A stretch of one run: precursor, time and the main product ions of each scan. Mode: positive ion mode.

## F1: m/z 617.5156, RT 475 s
# m/z,相対強度
95.088,63
105.063,55
109.099,142
119.087,63
121.102,45
123.116,47
135.071,49
135.116,83
135.168,51
136.119,71
138.141,57
189.155,67
216.186,47
233.190,121
242.143,51
251.196,89
269.208,123
276.107,63
308.219,453
326.231,999
327.236,239
337.262,49
338.201,53
342.226,59
344.242,609
345.243,139
346.239,59
381.300,63
564.465,212
565.467,67
582.468,659
583.474,231
600.480,835
601.487,231
602.492,113
615.408,57

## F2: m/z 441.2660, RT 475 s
# m/z,相対強度
119.088,46
139.107,48
149.095,53
151.064,51
151.095,202
152.104,65
155.083,58
169.087,60
183.100,55
196.146,46
213.141,60
221.113,75
221.169,51
237.223,84
239.160,75
273.132,58
275.209,51
292.300,46
320.723,70
343.303,51
344.250,53
350.227,58
361.330,55
371.084,60
383.268,53
402.212,46
423.314,46
438.283,48
438.687,46
439.307,41
439.354,77
441.261,999

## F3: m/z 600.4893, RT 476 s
# m/z,相対強度
95.084,58
121.100,44
215.178,45
233.190,67
251.200,103
269.208,112
280.229,40
306.206,50
308.222,274
309.222,73
324.213,70
326.232,999
327.234,178
328.238,50
344.242,288
345.245,119
564.459,74
582.467,170
583.477,44
600.481,97

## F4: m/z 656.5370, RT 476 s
# m/z,相対強度
117.091,26
133.090,34
141.091,30
177.113,76
187.096,25
188.041,29
211.128,29
225.261,31
250.094,26
256.263,30
261.124,31
265.166,26
267.187,26
301.171,25
309.191,30
313.307,35
314.308,29
315.132,27
347.225,40
348.254,34
357.342,27
358.160,35
400.161,30
415.260,42
417.297,26
434.262,32
475.837,27
517.315,31
528.359,34
565.277,37
639.501,380
640.506,188
641.516,94
653.464,26
654.496,27
656.532,999

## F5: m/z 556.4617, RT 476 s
# m/z,相対強度
105.069,64
107.084,97
117.067,55
121.102,56
141.108,49
142.111,53
147.113,72
187.143,101
191.184,47
194.126,56
205.155,88
233.086,47
235.206,99
236.211,47
264.234,51
267.185,56
280.189,113
282.210,107
298.200,51
310.238,999
311.244,175
311.296,56
314.232,66
319.275,47
327.237,47
328.248,327
329.253,97
330.247,66
465.960,56
515.368,76
523.445,55
536.419,55
538.447,130
539.452,56
540.456,53
554.434,62

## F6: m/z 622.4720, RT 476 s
# m/z,相対強度
113.098,50
125.092,52
131.919,44
159.116,46
175.120,44
193.191,60
212.131,48
230.136,71
237.012,44
240.154,48
244.154,75
273.214,52
299.193,50
306.178,52
324.217,91
325.222,79
326.232,60
328.228,83
342.222,60
344.249,73
346.223,48
365.251,48
366.223,64
410.348,50
435.357,48
516.786,46
554.385,52
588.463,77
592.531,54
602.909,52
606.337,56
619.429,60
619.462,96
620.449,287
620.528,58
622.463,999

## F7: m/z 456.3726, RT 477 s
# m/z,相対強度
87.890,88
97.096,77
125.097,200
126.101,88
131.089,77
141.110,140
145.121,74
146.107,77
151.099,161
154.124,74
171.115,88
177.089,81
177.157,95
179.148,74
192.095,74
197.113,84
200.128,999
201.130,140
218.138,659
219.139,116
223.163,77
239.234,263
240.243,126
287.236,84
297.223,123
298.224,84
319.716,81
325.290,126
361.328,435
369.282,84
413.302,77
415.147,81
438.352,81
439.374,147
454.312,95
456.367,287

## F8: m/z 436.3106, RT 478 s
# m/z,相対強度
77.081,41
91.052,45
93.068,43
95.089,45
105.033,364
106.035,87
121.103,41
141.127,43
149.060,809
150.064,194
151.066,45
171.136,43
191.180,41
194.115,48
210.198,83
211.101,64
212.097,46
229.171,43
252.154,43
253.216,999
254.218,209
255.221,64
280.190,43
307.240,41
347.223,66
348.241,46
353.745,54
355.343,41
369.225,48
374.301,58
391.335,83
393.203,45
394.170,41
394.351,50
398.373,43

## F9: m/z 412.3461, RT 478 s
# m/z,相対強度
95.084,62
97.065,168
99.078,79
121.101,76
123.050,69
123.080,141
134.985,62
137.135,69
141.091,999
142.089,72
155.101,62
157.964,85
159.101,155
173.129,69
173.998,89
185.137,72
191.181,66
200.016,66
213.170,62
219.216,118
220.202,79
235.218,72
237.224,187
238.225,72
255.233,76
257.114,76
263.230,66
271.245,66
363.304,66
364.434,76
371.218,82
377.307,329
393.306,72
395.314,164
409.266,66
410.384,66

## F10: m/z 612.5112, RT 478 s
# m/z,相対強度
95.082,38
97.066,38
107.086,38
133.083,69
134.088,39
177.112,94
204.154,43
221.137,66
225.262,84
242.139,36
279.232,41
280.116,54
281.069,38
311.131,38
313.309,97
314.302,36
314.339,36
325.269,38
354.197,39
354.269,57
357.334,131
371.226,95
372.226,43
397.291,43
413.393,46
419.370,38
447.316,39
507.413,49
585.427,38
595.479,853
595.598,38
596.482,258
597.484,136
598.479,49
609.476,49
612.503,999

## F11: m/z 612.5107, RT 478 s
# m/z,相対強度
133.085,83
153.163,32
155.186,35
177.113,37
190.072,32
221.139,31
226.151,31
231.141,34
239.149,34
265.175,32
266.167,31
280.223,32
308.222,32
313.311,50
324.220,46
326.231,79
327.198,38
327.233,31
337.291,34
340.208,32
344.245,84
354.260,32
357.331,46
371.228,92
372.227,32
453.393,31
507.875,34
551.452,45
595.476,513
596.486,127
597.489,50
600.466,37
609.386,39
609.470,142
610.469,114
612.504,999

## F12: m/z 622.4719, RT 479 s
# m/z,相対強度
110.102,32
123.089,45
145.109,31
149.132,35
150.141,35
165.123,31
173.116,41
180.994,31
187.142,34
207.177,31
210.152,41
215.122,34
224.097,32
228.095,37
238.146,32
250.201,37
261.163,38
292.201,38
298.207,34
309.165,31
310.238,35
324.234,31
326.229,134
327.244,37
328.243,60
335.215,31
342.218,31
352.250,38
365.129,32
366.225,89
373.209,32
545.414,35
605.534,41
619.410,32
620.457,92
622.465,999

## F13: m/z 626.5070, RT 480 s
# m/z,相対強度
107.085,142
109.100,78
111.081,124
133.102,152
135.117,78
150.136,85
194.123,78
215.145,85
241.194,99
251.194,174
263.075,78
265.253,89
270.215,92
308.220,319
309.217,113
326.232,999
327.235,174
340.200,81
342.224,131
344.242,496
345.247,159
365.152,89
396.316,99
455.287,78
461.832,78
488.688,85
533.442,96
590.481,294
591.471,138
608.489,443
608.817,78
609.438,99
609.497,184
623.458,135
624.468,99
624.526,85

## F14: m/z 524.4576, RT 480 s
# m/z,相対強度
95.082,55
133.084,79
177.111,79
221.139,57
267.190,40
283.174,323
284.176,61
313.306,67
357.338,59
463.401,54
507.424,999
508.427,300
509.427,57
522.599,55

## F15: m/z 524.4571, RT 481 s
# m/z,相対強度
97.097,41
133.087,78
177.111,155
221.137,41
225.253,41
283.175,246
285.206,42
313.309,123
357.337,61
358.343,60
419.379,54
507.425,999
508.428,384
509.435,85
524.450,412

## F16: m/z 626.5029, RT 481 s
# m/z,相対強度
91.056,57
107.086,112
124.115,57
135.112,129
139.110,60
140.108,66
149.098,82
149.137,60
151.111,101
161.081,60
194.104,60
196.129,63
212.253,60
214.139,57
215.192,57
239.083,68
245.134,68
251.207,93
268.192,85
280.226,63
285.020,63
285.104,74
308.221,503
326.231,999
327.237,208
328.239,74
330.319,63
344.244,350
345.246,156
533.435,68
534.450,79
590.483,88
608.488,241
609.486,140
623.454,137
624.491,77

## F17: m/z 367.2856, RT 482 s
# m/z,相対強度
365.137,999
367.283,446

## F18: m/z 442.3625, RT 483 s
# m/z,相対強度
145.099,145
149.134,113
153.094,134
169.113,102
217.086,113
221.118,118
235.202,113
251.199,129
310.315,124
311.229,113
338.193,113
350.175,107
355.268,102
379.183,102
379.319,113
395.288,113
397.358,107
400.320,118
406.350,81
414.139,102
423.363,81
424.341,102
425.339,75
426.335,113
427.330,134
427.357,150
442.357,999

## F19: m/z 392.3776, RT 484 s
# m/z,相対強度
107.069,97
115.054,80
116.056,93
133.086,330
138.101,89
151.097,999
152.100,169
167.007,102
219.210,97
223.059,93
225.258,169
228.185,80
243.211,85
303.165,97
309.263,178
313.158,80
313.308,89
335.342,80
345.901,93
350.212,169
351.186,114
353.194,148
355.315,89
372.205,59
375.305,80
375.348,495
376.346,161
377.339,165

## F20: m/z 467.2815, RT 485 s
# m/z,相対強度
105.068,69
139.072,69
169.123,69
177.093,65
196.982,76
200.131,82
225.089,65
228.159,93
231.201,65
247.165,76
269.245,65
271.088,65
271.976,79
311.195,82
326.726,89
329.240,79
367.313,72
379.334,65
400.997,65
407.357,65
465.365,45
467.277,999

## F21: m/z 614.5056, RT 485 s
# m/z,相対強度
106.071,89
121.102,106
135.117,93
147.116,93
161.086,97
161.136,85
189.095,89
189.117,93
202.150,89
214.145,97
215.179,106
233.193,161
251.199,106
254.173,102
269.209,271
280.209,89
280.233,148
303.113,89
305.163,102
308.218,449
309.222,119
324.220,89
326.232,999
327.236,267
328.243,157
338.724,93
342.250,106
344.241,500
361.120,106
362.205,89
405.299,114
578.469,119
596.484,368
597.419,93
611.344,102
614.502,186

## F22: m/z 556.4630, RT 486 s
# m/z,相対強度
189.163,85
207.173,148
233.190,44
282.206,999
283.210,216
300.216,459
301.220,107
308.219,47
326.230,87
538.444,173
539.448,87

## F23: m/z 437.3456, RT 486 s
# m/z,相対強度
95.090,55
105.068,85
107.088,55
113.058,52
123.117,50
133.105,57
135.120,67
137.133,52
141.960,52
143.080,55
145.103,62
147.115,67
151.139,57
159.121,60
161.128,132
163.116,60
173.099,87
174.132,50
175.104,57
185.094,67
185.134,57
195.110,65
212.001,60
213.130,57
213.152,60
223.146,67
263.230,65
362.819,52
382.240,67
391.342,55
399.330,52
404.293,52
418.228,60
419.370,57
435.308,99
437.340,999

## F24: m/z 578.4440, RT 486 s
# m/z,相対強度
106.958,39
111.075,29
112.089,26
121.103,30
149.095,29
189.125,28
281.199,28
282.193,28
291.196,33
294.039,30
296.222,26
298.199,55
300.223,26
308.210,26
322.180,26
324.221,36
325.226,32
337.061,29
354.257,30
383.182,28
383.367,32
389.290,28
420.337,29
423.323,26
437.331,44
438.336,32
465.265,28
481.379,33
492.307,36
537.429,29
540.442,46
553.782,36
562.448,33
567.861,26
576.422,327
578.439,999

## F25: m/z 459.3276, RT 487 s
# m/z,相対強度
91.057,90
98.972,70
109.033,76
116.086,96
126.063,66
157.088,96
193.159,66
213.143,70
224.127,70
241.172,86
279.241,66
290.711,83
293.167,70
300.247,66
310.280,63
318.193,73
323.260,80
403.250,70
415.350,63
423.355,143
424.356,93
430.277,66
456.392,50
457.275,96
457.310,110
459.325,999

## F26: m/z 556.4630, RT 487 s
# m/z,相対強度
189.163,88
207.173,113
282.205,999
283.210,181
300.217,394
301.221,74
308.220,46
326.230,93
538.445,152
539.451,61

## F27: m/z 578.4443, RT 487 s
# m/z,相対強度
95.086,48
105.030,54
147.113,59
148.118,57
181.945,43
201.128,43
219.177,45
221.156,52
231.174,57
233.189,57
242.195,45
252.148,45
258.065,54
259.164,54
269.222,43
284.204,54
285.124,45
288.241,57
298.183,43
300.226,52
304.219,48
305.781,48
311.212,50
323.199,57
327.197,45
338.113,57
342.235,52
361.230,48
365.133,48
383.366,97
419.323,48
437.335,54
495.113,50
540.480,93
576.419,514
578.438,999

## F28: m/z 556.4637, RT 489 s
# m/z,相対強度
95.086,128
106.076,56
107.084,187
109.100,149
110.111,77
121.099,72
125.099,58
149.100,54
189.162,110
203.149,56
207.174,236
207.222,56
215.185,103
223.173,82
242.139,65
251.204,119
264.195,93
269.209,105
270.195,70
282.205,999
283.210,388
300.215,264
308.219,315
309.215,61
309.238,56
310.236,203
311.250,58
313.285,68
326.231,572
327.237,119
355.070,58
463.411,65
476.396,61
511.430,61
538.445,560
539.449,107

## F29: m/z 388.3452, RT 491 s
# m/z,相対強度
105.070,52
109.099,122
121.102,40
135.113,80
136.119,46
138.033,40
143.092,46
145.121,52
163.133,90
181.195,42
191.187,42
200.131,42
209.189,82
210.191,42
211.212,42
250.103,40
253.216,999
254.217,298
263.256,42
300.854,42
315.245,42
359.237,40
371.317,57

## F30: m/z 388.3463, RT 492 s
# m/z,相対強度
145.122,119
163.131,72
191.177,103
209.187,60
253.216,999
254.220,162
255.224,49
349.269,51
371.315,85
372.307,42

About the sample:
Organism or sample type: Homo sapiens
Acquired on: maXis
Material: skin swab
Title: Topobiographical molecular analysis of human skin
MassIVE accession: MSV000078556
